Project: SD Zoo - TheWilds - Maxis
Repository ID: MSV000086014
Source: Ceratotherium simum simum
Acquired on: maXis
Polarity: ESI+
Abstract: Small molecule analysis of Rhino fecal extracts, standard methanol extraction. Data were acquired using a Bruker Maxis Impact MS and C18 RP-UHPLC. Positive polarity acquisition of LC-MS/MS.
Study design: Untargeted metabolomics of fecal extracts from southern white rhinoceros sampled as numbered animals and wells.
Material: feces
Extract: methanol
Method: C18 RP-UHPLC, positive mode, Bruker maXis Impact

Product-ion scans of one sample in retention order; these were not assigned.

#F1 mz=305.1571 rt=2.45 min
89.0405 (2), 107.0485 (1), 130.0650 (2), 132.0457 (3), 137.0588 (11), 138.0667 (2), 145.0282 (3), 157.0781 (2), 158.0626 (6), 163.0385 (3), 175.0887 (3), 215.0784 (2), 303.1352 (2), 305.1579 (100)

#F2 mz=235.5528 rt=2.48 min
89.0398 (13), 108.9965 (4), 117.0341 (31), 123.0108 (4), 124.9911 (33), 135.0450 (45), 143.0019 (8), 145.0280 (30), 161.0108 (10), 163.0393 (100), 164.0448 (10), 166.9983 (7), 168.9805 (4), 169.0741 (4), 170.9966 (8), 185.0143 (5), 187.0257 (5), 200.9908 (4), 203.0221 (7), 213.0098 (5), 231.0177 (13)

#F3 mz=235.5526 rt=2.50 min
89.0408 (16), 117.0346 (34), 118.0681 (6), 124.9929 (35), 125.9947 (8), 135.0448 (52), 139.0072 (7), 143.0017 (29), 145.0300 (38), 157.0158 (8), 161.0126 (18), 163.0399 (100), 164.0435 (8), 167.0011 (16), 170.9966 (11), 176.9852 (6), 185.0084 (9), 194.9941 (6), 203.0227 (11), 213.0096 (16), 218.9980 (8), 231.0192 (12)

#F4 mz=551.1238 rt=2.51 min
135.0429 (3), 137.0249 (13), 145.0295 (4), 163.0400 (100), 164.0430 (11), 194.0817 (72), 195.0871 (8), 208.1004 (10), 231.0198 (5), 237.0083 (5), 265.1539 (5), 273.0279 (10), 282.1811 (14), 369.0551 (5), 377.0898 (10), 393.0507 (4), 411.0598 (11), 418.1974 (99), 419.2050 (18), 420.2073 (4), 429.0701 (13), 430.0771 (4)

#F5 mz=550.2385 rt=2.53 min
137.0240 (18), 138.0271 (4), 163.0404 (44), 164.0420 (4), 177.0547 (5), 194.0822 (72), 195.0859 (9), 208.0977 (10), 209.1084 (3), 265.1576 (7), 282.1816 (25), 283.1885 (3), 326.1288 (3), 377.0862 (8), 401.1667 (3), 411.0592 (5), 418.1983 (100), 419.2035 (17), 420.1943 (3), 550.2388 (58)

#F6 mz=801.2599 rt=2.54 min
370.0946 (7), 382.0789 (3), 398.0898 (27), 399.0919 (3), 455.1124 (12), 485.1098 (3), 497.1177 (3), 542.1428 (7), 543.1429 (3), 599.1641 (3), 601.1860 (4), 611.1599 (5), 629.1716 (25), 630.1755 (8), 714.2191 (3), 765.2369 (7), 773.2616 (11), 774.2751 (5), 783.2463 (14), 784.2534 (6), 799.2664 (8), 801.2599 (100)

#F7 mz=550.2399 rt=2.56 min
125.0624 (5), 135.0464 (6), 137.0240 (27), 163.0395 (32), 194.0824 (69), 208.0949 (12), 265.1017 (6), 265.1539 (10), 282.1837 (28), 283.1815 (6), 284.1824 (6), 414.1111 (5), 414.2210 (6), 418.1966 (100), 419.2004 (37), 420.1057 (13), 550.2428 (39)

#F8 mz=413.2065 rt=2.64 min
133.0655 (17), 148.0758 (12), 162.0543 (9), 162.0908 (22), 176.0708 (27), 177.0547 (15), 190.0869 (34), 203.0533 (17), 231.1145 (9), 238.1091 (10), 250.1087 (41), 251.1186 (13), 264.1233 (50), 265.1242 (11), 278.1318 (10), 295.1246 (13), 296.1288 (11), 353.1563 (15), 370.1703 (15), 371.1619 (9), 411.2013 (100), 413.2061 (55)

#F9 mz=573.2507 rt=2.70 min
149.0973 (5), 177.0554 (6), 181.0506 (17), 200.0439 (5), 229.0854 (5), 230.0820 (5), 261.1296 (5), 295.1188 (6), 327.0714 (7), 393.1901 (5), 447.5495 (5), 571.2261 (10), 573.2510 (100)

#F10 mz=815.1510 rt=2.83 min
287.0554 (100), 288.0578 (17), 463.0901 (49), 464.0914 (14), 639.1174 (21), 640.1235 (8), 815.1532 (16)

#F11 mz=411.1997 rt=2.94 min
113.0218 (3), 119.0501 (6), 119.0854 (3), 136.0619 (2), 136.1489 (3), 137.0609 (3), 138.0652 (3), 147.0447 (36), 163.0407 (3), 173.1383 (4), 203.0723 (3), 225.1073 (3), 237.0279 (3), 253.1117 (3), 313.0959 (3), 409.1848 (20), 411.1981 (100)

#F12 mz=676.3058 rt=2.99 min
134.0988 (11), 138.0649 (8), 167.0927 (9), 231.0617 (4), 299.1481 (5), 301.1605 (3), 302.1013 (3), 326.1507 (3), 343.1759 (7), 369.1557 (3), 412.1939 (5), 441.1810 (3), 484.1784 (15), 573.2827 (5), 601.2708 (16), 602.2715 (8), 645.2615 (100), 646.2658 (28), 647.2692 (5)
